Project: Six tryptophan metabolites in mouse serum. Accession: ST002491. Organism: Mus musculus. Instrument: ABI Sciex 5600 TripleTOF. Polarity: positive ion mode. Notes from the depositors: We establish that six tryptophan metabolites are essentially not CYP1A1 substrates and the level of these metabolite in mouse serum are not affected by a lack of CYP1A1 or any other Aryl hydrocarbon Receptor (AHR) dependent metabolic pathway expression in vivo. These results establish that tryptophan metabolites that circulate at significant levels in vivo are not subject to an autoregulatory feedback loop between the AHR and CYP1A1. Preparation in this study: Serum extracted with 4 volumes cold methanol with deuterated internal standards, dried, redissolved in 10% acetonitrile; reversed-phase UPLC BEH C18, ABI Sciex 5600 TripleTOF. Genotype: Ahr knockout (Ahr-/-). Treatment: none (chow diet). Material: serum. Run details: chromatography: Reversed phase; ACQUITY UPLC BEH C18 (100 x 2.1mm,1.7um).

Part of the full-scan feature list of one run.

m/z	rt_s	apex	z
335.2368	627	4.0e2	-
442.3145	627	3.4e2	-
214.1803	627	2.9e2	-
405.2629	629	8.7e2	-
393.2246	629	3.9e2	-
960.7997	629	3.7e2	-
974.6901	632	1.3e3	1
973.4723	632	1.3e3	-
971.4743	632	1.2e3	-
973.5851	632	1.2e3	-
974.2422	632	1.0e3	3
974.8048	632	9.2e2	1
973.6944	632	8.8e2	-
975.0249	632	8.6e2	1
971.5870	632	8.1e2	-
874.0267	632	7.2e2	-
978.1327	632	5.9e2	-
980.7970	632	5.7e2	-
983.1228	632	5.2e2	-
977.4706	632	5.0e2	1
319.1573	632	5.0e2	-
978.3568	632	4.9e2	-
983.5702	632	4.5e2	-
876.2264	632	4.2e2	-
982.1210	632	4.1e2	-
981.1333	632	4.1e2	-
358.2578	632	3.8e2	-
980.9104	632	3.1e2	-
878.3262	632	2.9e2	-
992.5734	632	2.3e2	-
991.4615	632	2.1e2	-
878.4218	632	2.1e2	-
985.9177	635	2.6e2	-
349.0900	640	1.1e3	-
455.3155	640	6.7e2	-
305.6221	640	5.3e2	-
130.9670	642	1.2e3	-
213.1097	642	8.5e2	-
478.2599	642	6.4e2	-
514.2777	642	5.5e2	-
393.2297	642	4.6e2	-
321.1697	645	3.0e2	-
71.9284	645	1.3e2	-
277.1410	648	1.3e3	1
255.1586	648	4.6e2	-
405.2633	650	9.2e2	1
375.2004	653	1.4e3	-
401.2185	653	1.2e3	-
253.1412	653	1.1e3	-
383.2053	653	6.8e2	-
323.1828	653	3.0e2	-
326.1024	653	2.2e2	-
55.0102	653	1.6e2	-
551.1994	655	4.5e2	-
276.1023	655	3.5e2	-
413.2632	655	2.5e2	-
549.3044	655	1.7e2	-
236.1647	655	1.6e2	-
554.2441	658	1.2e3	1
572.2187	658	4.9e2	1
520.2693	658	4.5e2	-
613.2410	658	3.5e2	-
531.2961	658	3.1e2	-
249.1473	658	2.9e2	-
267.0989	658	2.9e2	-
281.1119	658	2.6e2	-
233.1143	658	2.6e2	-
366.1393	658	2.2e2	-
287.6118	658	1.9e2	-
69.9930	658	1.6e2	-
313.2157	661	1.2e3	-
229.1431	661	8.8e2	-
274.1384	661	7.9e2	-
471.3098	661	5.9e2	-
552.2454	661	5.2e2	-
427.2419	661	5.1e2	-
828.5511	661	5.1e2	-
392.2293	661	4.6e2	-
445.2512	661	4.1e2	-
379.8930	661	3.8e2	-
393.2216	661	3.5e2	-
266.1726	661	3.4e2	-
335.1229	661	3.1e2	-
479.2764	661	2.9e2	-
328.2477	663	9.9e2	-
266.1384	663	9.0e2	-
427.1911	663	8.5e2	-
378.8812	663	6.0e2	-
441.2451	663	5.5e2	-
420.2556	663	5.2e2	-
601.2613	663	4.2e2	-
305.1724	663	3.8e2	-
493.2441	663	3.6e2	-
281.1757	663	2.8e2	-
265.1433	663	2.6e2	-
487.3068	663	2.5e2	-
628.2482	663	2.0e2	-
367.2086	663	1.8e2	-
124.0861	663	1.7e2	-
117.9345	663	1.4e2	-
56.0115	663	1.3e2	-
112.9554	666	5.6e2	-
357.1932	666	2.9e2	-
293.1383	666	2.8e2	-
96.9601	666	2.6e2	-
83.9965	666	2.4e2	-
122.9635	666	1.9e2	-
488.2970	668	9.6e2	-
829.5564	671	5.9e2	-
441.2085	673	1.3e3	-
431.2180	673	1.2e3	-
309.1647	673	7.4e2	-
427.2476	673	5.9e2	-
427.1590	673	5.8e2	-
387.2468	673	4.3e2	-
462.2048	673	3.6e2	-
158.9607	676	1.0e3	-
683.2518	676	7.9e2	-
162.0759	676	2.6e2	-
89.9389	676	1.9e2	-
60.0443	676	1.7e2	-
113.9618	676	1.6e2	-
447.2712	679	1.0e3	-
235.1324	679	7.6e2	-
487.2195	684	3.5e2	-
857.5185	686	1.0e3	-
874.9992	686	6.9e2	-
920.5058	686	4.6e2	-
325.2521	686	3.9e2	-
249.1464	686	3.8e2	-
469.2938	686	3.6e2	-
244.6373	689	1.3e3	-
369.1879	689	1.1e3	-
275.1256	689	9.2e2	-
464.2816	689	8.2e2	-
401.2147	689	7.9e2	-
335.1233	689	6.1e2	-
257.1726	692	1.1e3	-
439.3193	692	4.3e2	-
217.1048	692	3.2e2	-
255.1584	694	1.4e3	-
457.3296	694	9.9e2	-
383.2027	694	6.8e2	-
343.2134	694	3.3e2	-
487.3030	697	6.7e2	1
268.1881	697	6.1e2	-
273.2546	697	3.3e2	-
431.3168	699	5.4e2	-
511.3015	699	4.9e2	-
211.1691	699	4.6e2	-
193.1580	699	2.9e2	-
117.9342	699	1.3e2	-
72.9360	699	1.2e2	-
342.1119	702	1.1e3	-
158.1530	702	4.6e2	-
185.1157	702	3.5e2	-
269.1373	702	2.0e2	-
253.1799	702	1.8e2	-
251.1257	705	6.8e2	-
344.1882	705	5.2e2	-
335.2364	705	3.4e2	-
223.1327	705	2.0e2	-
433.2570	707	2.7e2	-
533.3295	707	2.4e2	-
173.0784	707	2.1e2	-
53.0134	707	1.2e2	-
211.1325	712	3.3e2	-
96.9602	712	1.8e2	-
55.0082	712	1.7e2	-
143.9582	712	1.2e2	-
227.1636	718	1.0e3	-
239.1639	718	7.9e2	-
345.2044	718	3.7e2	-
267.1574	718	3.0e2	-
455.2264	720	1.2e3	-
252.1592	720	1.2e3	-
489.3206	720	9.1e2	-
387.2526	720	6.3e2	1
405.2639	720	6.2e2	-
274.1376	720	2.5e2	-
343.2638	723	1.3e3	-
294.1684	723	8.4e2	-
377.2294	723	3.5e2	-
427.2098	723	2.8e2	-
236.1632	723	1.6e2	-
295.1502	723	1.2e2	-
297.1677	725	8.4e2	-
359.2574	725	8.0e2	-
309.2027	725	3.4e2	-
235.1684	725	2.5e2	-
226.1805	725	2.4e2	-
425.1642	725	1.5e2	-
401.2283	728	5.4e2	-
301.1417	728	3.5e2	-
321.1669	728	3.0e2	-
98.9605	728	1.7e2	-
221.1536	730	1.0e3	-
279.1574	730	9.7e2	-
487.3038	730	7.7e2	-
323.1835	730	7.2e2	-
413.2669	730	5.9e2	-
291.1567	730	4.7e2	-
237.1845	730	3.8e2	-
283.1900	730	3.3e2	-
140.0680	730	2.7e2	-
266.1725	730	2.5e2	-
805.5590	730	2.5e2	-
126.9617	730	2.2e2	-
124.0864	730	2.0e2	-
455.3148	733	1.2e3	-
471.3084	733	1.2e3	-
335.1830	733	9.4e2	-
415.2313	733	8.6e2	-
333.2053	733	3.1e2	-
811.5989	733	2.9e2	-
249.1848	733	2.4e2	-
544.2592	736	1.3e3	-
423.1984	736	7.4e2	-
497.2726	738	1.0e3	-
392.2283	738	6.0e2	-
349.2000	738	4.7e2	-
552.3285	741	1.4e3	-
436.2545	741	7.6e2	-
548.2731	741	6.8e2	-
509.2393	741	4.9e2	-
496.3356	741	4.9e2	-
162.0754	741	3.7e2	-
485.2333	743	1.1e3	-
266.1752	743	4.7e2	-
56.0114	743	4.3e2	-
297.1705	746	4.4e2	-
558.3180	749	1.3e3	1
482.2929	749	1.3e3	-
351.2136	749	9.8e2	-
319.1595	749	8.7e2	-
518.3205	749	8.0e2	-
213.1095	749	6.3e2	-
112.9551	749	3.1e2	-
235.1693	749	2.5e2	-
247.1667	749	2.5e2	-
217.1061	749	2.0e2	-
501.3189	751	1.2e3	-
250.1778	751	9.9e2	-
522.2853	751	7.6e2	-
492.3147	751	7.0e2	-
360.1840	751	4.4e2	-
337.1981	751	4.1e2	-
369.2242	751	4.0e2	-
158.9610	751	3.8e2	-
476.3438	751	3.4e2	-
377.2285	751	3.0e2	-
277.1799	754	1.4e3	-
413.2653	754	6.4e2	-
293.1736	754	5.0e2	-
397.3094	754	4.8e2	-
303.1554	754	4.7e2	-
263.1642	756	9.4e2	-
381.2260	756	2.5e2	-
143.9583	759	2.6e2	-
495.3075	762	1.2e3	-
327.2165	762	6.8e2	-
425.3053	762	5.9e2	-
469.2912	762	5.6e2	-
557.3371	762	3.9e2	-
323.1830	762	3.0e2	-
566.3208	764	1.3e3	-
555.2953	764	4.9e2	-
319.1867	764	3.9e2	-
590.3183	764	3.5e2	-
477.2748	764	2.6e2	-
461.2720	767	8.0e2	-
451.2287	767	6.8e2	-
305.1719	767	6.7e2	-
511.2915	767	6.6e2	-
529.2586	767	6.2e2	-
265.1788	767	6.2e2	-
317.1364	767	3.9e2	-
768.5575	767	3.2e2	-
383.2393	769	1.2e3	-
500.3023	769	8.9e2	-
429.3011	769	6.7e2	-
431.3144	769	6.6e2	-
449.3261	769	6.1e2	-
317.1723	769	5.8e2	-
247.1698	769	3.3e2	-
297.1670	769	3.3e2	-
491.3314	769	3.0e2	-
412.3010	769	2.6e2	-
293.2104	769	2.6e2	-
779.5420	769	2.4e2	-
469.3626	769	2.0e2	-
359.2181	772	1.4e3	-
423.2653	772	7.5e2	-
497.2923	772	6.4e2	-
350.2531	772	4.8e2	-
897.5422	772	4.6e2	-
333.2041	772	2.9e2	-
267.1589	774	1.1e3	-
586.3497	774	9.0e2	-
928.4695	774	4.3e2	-
433.3283	777	8.1e2	-
310.1351	777	3.3e2	-
295.1900	780	1.3e3	-
792.5515	780	7.6e2	-
802.5324	780	4.4e2	-
445.2938	780	4.0e2	-
829.0502	782	9.6e2	-
479.2927	782	7.8e2	-
417.3395	782	7.1e2	-
765.5268	782	3.4e2	-
69.9933	782	3.0e2	-
791.5582	785	5.8e2	-
167.0701	787	1.4e3	-
433.2455	787	9.2e2	-
251.1632	787	5.7e2	-
599.4952	787	3.9e2	-
295.2276	790	3.4e2	-
816.5720	790	3.1e2	-
423.7657	793	6.9e2	-
771.6095	793	6.5e2	-
822.5446	793	4.8e2	-
321.2416	793	4.7e2	-
118.0861	793	2.7e2	-
511.2921	795	6.6e2	-
570.3560	795	4.6e2	-
489.2374	795	4.6e2	-
84.9942	795	3.6e2	-
417.2868	798	1.3e3	-
415.3199	798	1.2e3	-
706.5334	798	9.2e2	-
779.5350	798	7.6e2	-
424.2705	798	7.4e2	-
506.3570	800	8.2e2	-
293.2105	803	1.3e3	-
726.4173	803	1.2e3	-
788.5389	803	9.4e2	-
824.5718	803	7.9e2	-
333.2034	803	7.5e2	-
122.0959	803	7.4e2	-
803.9911	806	1.2e3	-
833.5817	806	9.4e2	-
126.9611	806	5.4e2	-
816.5490	808	1.0e3	-
825.5549	808	9.1e2	-
398.8408	808	8.2e2	-
752.5182	808	5.5e2	-
798.5590	811	9.8e2	-
599.5033	811	6.5e2	-
804.9993	813	1.4e3	-
774.5549	813	1.2e3	-
839.6266	813	9.1e2	-
665.4460	813	7.7e2	-
83.9967	813	7.3e2	-
385.3332	816	1.2e3	-
765.5225	816	1.2e3	-
770.5684	816	1.2e3	-
817.5550	816	1.1e3	2
836.6616	816	1.0e3	-
319.1619	816	9.7e2	-
387.1643	816	8.1e2	-
353.1590	816	7.7e2	-
866.5845	816	6.9e2	-
818.5782	819	1.1e3	-
754.5304	819	9.9e2	-
771.5755	819	9.7e2	-
297.2425	819	9.4e2	-
228.1977	819	4.6e2	-
524.2801	821	1.1e3	-
764.5596	821	9.7e2	-
816.5732	821	9.2e2	-
486.3305	821	8.9e2	-
730.5930	824	1.4e3	-
878.5610	824	1.3e3	-
764.6088	826	9.7e2	-
702.5614	826	8.3e2	-
578.3906	829	1.2e3	-
124.9643	839	1.4e3	-
98.9606	839	8.3e2	-
550.2874	842	9.5e2	-
856.5730	842	9.0e2	-
494.3192	842	9.0e2	-
124.0860	842	6.1e2	-
816.6357	844	1.4e3	-
651.4018	844	1.0e3	-
682.4271	844	4.7e2	-
730.5834	847	6.1e2	-
764.6027	847	5.7e2	-
718.4268	850	1.2e3	-
775.5732	850	1.2e3	-
779.5391	850	1.0e3	-
399.3433	850	7.2e2	-
228.1958	850	3.9e2	-
846.5454	852	1.3e3	-
833.5839	852	8.4e2	-
319.1598	852	7.6e2	-
599.5025	852	6.3e2	-
717.5466	857	1.3e3	-
772.5424	857	1.0e3	-
904.5456	857	6.6e2	-
801.6109	863	1.0e3	-
